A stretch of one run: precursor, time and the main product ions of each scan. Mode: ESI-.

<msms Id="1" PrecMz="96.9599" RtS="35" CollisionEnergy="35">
<mz>50.4450 52.6371 76.5188 78.9589 79.9570 93.6831 93.7844 96.9598</mz>
<intensity>2.9 2.9 3.3 4.8 38.3 2.8 3.5 100.0</intensity>
</msms>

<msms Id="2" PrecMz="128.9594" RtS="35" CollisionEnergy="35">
<mz>76.9882 85.0292 92.9467 128.9591</mz>
<intensity>83.3 100.0 77.2 99.9</intensity>
</msms>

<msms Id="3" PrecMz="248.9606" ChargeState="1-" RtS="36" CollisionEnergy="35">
<mz>96.9598 112.9853 173.5346</mz>
<intensity>3.9 100.0 3.2</intensity>
</msms>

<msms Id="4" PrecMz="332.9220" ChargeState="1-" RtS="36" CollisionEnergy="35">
<mz>112.9853 180.9727</mz>
<intensity>100.0 3.6</intensity>
</msms>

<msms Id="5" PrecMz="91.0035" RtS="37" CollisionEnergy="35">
<mz>54.0218 64.1186 67.4554 70.0715</mz>
<intensity>93.1 75.3 88.2 100.0</intensity>
</msms>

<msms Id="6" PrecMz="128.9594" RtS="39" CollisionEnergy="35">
<mz>51.0251 51.0692 80.1076 85.0292 85.0444</mz>
<intensity>72.3 89.2 73.7 100.0 72.0</intensity>
</msms>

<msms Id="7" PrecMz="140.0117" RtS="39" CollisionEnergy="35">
<mz>78.9587</mz>
<intensity>100.0</intensity>
</msms>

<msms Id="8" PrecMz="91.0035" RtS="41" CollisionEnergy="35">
<mz>59.6999 60.9649 63.0677 64.5243 72.9928</mz>
<intensity>70.1 84.9 78.0 82.8 100.0</intensity>
</msms>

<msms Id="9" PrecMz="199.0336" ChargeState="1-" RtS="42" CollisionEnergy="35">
<mz>53.2750 54.4481 78.9590 84.6093 100.5083 107.1674 138.0039 169.0280 173.5360 173.5451</mz>
<intensity>14.8 14.1 18.2 13.4 14.1 13.4 16.2 28.6 100.0 23.2</intensity>
</msms>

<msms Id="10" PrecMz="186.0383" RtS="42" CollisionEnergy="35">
<mz>78.9587 140.0115</mz>
<intensity>100.0 22.1</intensity>
</msms>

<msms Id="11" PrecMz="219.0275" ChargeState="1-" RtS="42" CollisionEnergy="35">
<mz>73.0405 87.0064 88.0402 104.0350 131.0133 173.0276 174.0240 201.0162 219.0273</mz>
<intensity>0.7 14.4 0.6 0.5 1.6 16.2 1.6 2.0 100.0</intensity>
</msms>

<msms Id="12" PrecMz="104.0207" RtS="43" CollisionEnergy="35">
<mz>74.0244</mz>
<intensity>100.0</intensity>
</msms>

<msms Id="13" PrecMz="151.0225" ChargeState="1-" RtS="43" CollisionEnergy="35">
<mz>89.0241 104.0205 105.0169</mz>
<intensity>2.1 3.6 100.0</intensity>
</msms>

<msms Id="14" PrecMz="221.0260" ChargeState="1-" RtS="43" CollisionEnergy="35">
<mz>78.9587 79.9572 122.9656 124.0070 174.0238 175.0202 203.0151</mz>
<intensity>3.5 2.4 4.0 11.3 2.2 100.0 2.6</intensity>
</msms>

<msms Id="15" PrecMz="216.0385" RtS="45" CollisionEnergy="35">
<mz>78.9587 83.0135 84.0136 96.9693 100.9333 112.0085 113.0050 128.0351 198.0419 216.0382</mz>
<intensity>66.6 2.9 4.2 100.0 9.1 13.2 3.7 3.2 3.0 40.1</intensity>
</msms>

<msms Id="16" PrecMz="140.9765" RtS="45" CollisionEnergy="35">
<mz>78.9588 96.9693 122.9657 140.9762</mz>
<intensity>100.0 22.0 7.9 2.1</intensity>
</msms>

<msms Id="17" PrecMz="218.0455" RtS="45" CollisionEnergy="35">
<mz>71.0135 78.9587 86.0100 87.0063 101.9334 117.0360 127.8698 168.0427 200.0203 200.0347</mz>
<intensity>5.4 100.0 19.9 27.5 5.3 18.4 4.9 28.6 4.5 4.3</intensity>
</msms>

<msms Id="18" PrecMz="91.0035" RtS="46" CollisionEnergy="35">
<mz>72.8068 72.9928</mz>
<intensity>72.3 100.0</intensity>
</msms>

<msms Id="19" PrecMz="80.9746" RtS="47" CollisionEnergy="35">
<mz>62.9638 78.9588 80.9744</mz>
<intensity>35.1 100.0 57.8</intensity>
</msms>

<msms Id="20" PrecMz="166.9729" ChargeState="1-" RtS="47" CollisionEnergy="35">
<mz>61.9881 75.0085 77.0128 78.9587 88.0401 89.0435 122.9657 130.0620 132.8671 166.9727</mz>
<intensity>19.4 4.7 3.4 100.0 91.8 14.0 55.4 5.3 2.6 32.6</intensity>
</msms>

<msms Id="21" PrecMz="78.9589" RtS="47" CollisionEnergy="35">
<mz>62.9638 78.9587</mz>
<intensity>4.5 100.0</intensity>
</msms>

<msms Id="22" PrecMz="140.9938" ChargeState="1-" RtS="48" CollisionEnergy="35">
<mz>78.9587 96.9693 105.0191 122.9657</mz>
<intensity>100.0 24.8 2.2 10.1</intensity>
</msms>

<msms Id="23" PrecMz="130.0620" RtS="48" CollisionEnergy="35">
<mz>88.0401</mz>
<intensity>100.0</intensity>
</msms>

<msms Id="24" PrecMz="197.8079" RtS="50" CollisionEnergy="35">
<mz>78.9588 160.8419 162.8388 197.8078</mz>
<intensity>2.8 37.0 100.0 39.6</intensity>
</msms>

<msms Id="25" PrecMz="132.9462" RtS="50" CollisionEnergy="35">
<mz>78.9588 96.9693</mz>
<intensity>100.0 96.1</intensity>
</msms>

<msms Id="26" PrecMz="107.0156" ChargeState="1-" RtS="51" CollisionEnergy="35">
<mz>50.3703 50.3796 50.7592 50.8196 52.2870 60.1713 61.0101 65.1442 78.0203</mz>
<intensity>72.0 60.9 61.7 61.4 64.2 65.6 100.0 71.4 76.6</intensity>
</msms>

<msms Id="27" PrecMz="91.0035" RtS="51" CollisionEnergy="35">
<mz>72.8980 72.9929 78.9943 85.9384</mz>
<intensity>66.1 100.0 78.7 70.8</intensity>
</msms>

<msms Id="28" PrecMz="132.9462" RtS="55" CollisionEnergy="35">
<mz>78.9588 96.9693</mz>
<intensity>100.0 96.4</intensity>
</msms>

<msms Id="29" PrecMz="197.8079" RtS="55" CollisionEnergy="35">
<mz>78.9587 80.9630 96.9693 98.9557 98.9735 160.8418 162.8388 197.8077</mz>
<intensity>29.2 2.0 4.5 2.4 4.3 37.0 100.0 41.9</intensity>
</msms>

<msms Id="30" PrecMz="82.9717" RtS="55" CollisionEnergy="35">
<mz>80.9631 82.9716</mz>
<intensity>100.0 33.1</intensity>
</msms>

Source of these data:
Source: Homo sapiens
Instrument: Thermo Fusion Tribrid Orbitrap
Treatment: before FMT-AID
Clinical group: ulcerative colitis
Material: colon biopsy
Run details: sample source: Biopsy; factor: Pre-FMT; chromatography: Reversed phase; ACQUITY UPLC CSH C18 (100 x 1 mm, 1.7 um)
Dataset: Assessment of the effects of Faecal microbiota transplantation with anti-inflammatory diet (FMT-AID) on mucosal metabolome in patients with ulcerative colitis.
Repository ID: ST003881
